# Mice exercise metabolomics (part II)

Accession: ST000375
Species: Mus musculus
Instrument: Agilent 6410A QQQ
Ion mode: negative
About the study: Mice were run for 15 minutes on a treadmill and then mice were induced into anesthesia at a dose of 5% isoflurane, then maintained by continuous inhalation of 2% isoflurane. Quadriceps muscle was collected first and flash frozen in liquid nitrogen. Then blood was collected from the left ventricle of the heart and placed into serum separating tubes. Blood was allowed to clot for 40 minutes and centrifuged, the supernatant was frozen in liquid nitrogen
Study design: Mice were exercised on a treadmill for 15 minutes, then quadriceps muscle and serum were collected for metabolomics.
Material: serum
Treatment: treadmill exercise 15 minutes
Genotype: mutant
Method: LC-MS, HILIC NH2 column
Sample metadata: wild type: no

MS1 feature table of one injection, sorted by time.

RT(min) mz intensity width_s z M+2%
25.78 186.977 8.2e2 16 - -
25.78 318.895 7.7e2 15 - -
25.80 364.893 2.2e3 18 - -
25.80 395.875 8.6e2 16 - -
25.85 331.919 8.4e2 15 - -
25.88 233.927 3.4e3 12 - -
25.88 155.951 1.4e3 34 - -
25.88 194.907 9.9e2 5 - -
25.88 59.017 8.7e2 23 - -
25.92 287.915 2.0e3 47 - -
25.92 176.046 1.3e3 11 - -
25.92 257.822 1.0e3 35 - -
25.93 136.941 3.4e3 69 - -
25.93 173.962 2.4e3 59 - -
25.93 156.949 1.6e3 58 - -
25.93 160.844 1.2e3 12 - -
25.93 211.935 1.0e3 19 - -
25.93 456.835 8.2e2 67 - -
25.95 208.076 1.1e3 41 - -
25.95 439.877 8.6e2 10 - -
25.97 194.910 1.3e3 22 - -
25.97 260.921 1.3e3 12 - -
25.97 285.102 1.2e3 10 - -
25.98 310.906 2.0e3 57 - -
25.98 487.284 9.0e2 73 - -
25.98 194.939 8.1e2 10 - -
26.00 193.056 9.0e2 14 - -
26.00 325.019 7.7e2 12 - -
26.02 311.912 1.5e3 44 - -
26.02 115.081 8.0e2 51 - -
26.03 314.907 2.0e3 17 - -
26.03 259.923 1.7e3 18 - -
26.07 338.900 1.5e3 27 - -
26.07 196.910 1.3e3 22 - -
26.07 370.868 9.5e2 12 - -
26.07 208.078 9.4e2 11 - -
26.08 440.875 2.2e3 205 - -
26.10 335.905 1.8e3 21 - -
26.10 176.053 1.4e3 6 - -
26.10 313.913 1.2e3 17 - -
26.10 191.026 8.3e2 5 - -
26.12 366.892 1.4e3 38 - -
26.12 116.966 1.0e3 38 - -
26.12 372.976 8.5e2 24 - -
26.13 233.931 3.2e3 8 - -
26.13 380.907 9.0e2 30 - -
26.17 214.916 1.6e3 8 - -
26.17 197.810 1.4e3 15 - -
26.17 196.907 1.3e3 35 - -
26.18 209.939 1.8e3 21 - -
26.18 397.866 1.1e3 36 - -
26.20 299.821 7.8e2 5 - -
26.22 186.977 8.1e2 11 - -
26.23 414.880 9.5e2 34 - -
26.25 160.847 1.4e3 21 - -
26.25 325.022 9.0e2 40 - -
26.27 283.270 1.3e3 35 - -
26.28 195.815 1.4e3 82 - -
26.28 297.827 1.1e3 40 - -
26.28 997.012 9.3e2 55 - -
26.30 272.887 1.5e3 50 - -
26.30 255.827 1.1e3 21 - -
26.30 198.961 9.2e2 13 - -
26.30 219.852 8.3e2 15 - -
26.33 255.824 1.0e3 15 - -
26.33 331.920 9.0e2 24 - -
26.35 214.920 1.7e3 27 - -
26.37 338.899 1.6e3 23 - -
26.37 260.926 1.2e3 43 - -
26.37 352.861 8.1e2 27 - -
26.38 257.824 9.0e2 10 - -
26.42 234.925 3.2e3 33 - -
26.42 398.866 8.6e2 16 - -
26.43 233.927 3.4e3 35 - -
26.43 442.872 8.6e2 42 - -
26.45 313.913 1.3e3 17 - -
26.45 162.846 1.2e3 9 - -
26.45 293.897 7.7e2 23 - -
26.47 364.896 2.4e3 16 - -
26.47 332.922 1.7e3 12 - -
26.47 176.052 1.4e3 11 - -
26.47 370.873 9.6e2 26 - -
26.47 397.872 8.7e2 7 - -
26.48 380.911 9.5e2 21 - -
26.48 439.876 8.4e2 17 - -
26.50 276.935 1.3e3 14 - -
26.50 198.958 9.7e2 23 - -
26.52 257.928 2.4e3 60 - -
26.52 335.906 2.0e3 36 - -
26.52 352.863 7.8e2 13 - -
26.53 297.824 1.3e3 17 - -
26.53 395.871 8.8e2 12 - -
26.53 143.109 8.1e2 10 - -
26.55 173.959 2.7e3 25 - -
26.55 314.910 2.2e3 38 - -
26.55 162.842 1.3e3 46 - -
26.55 380.906 8.1e2 8 - -
26.57 119.033 1.5e3 13 - -
26.57 160.845 1.2e3 18 - -
26.57 194.907 1.2e3 19 - -
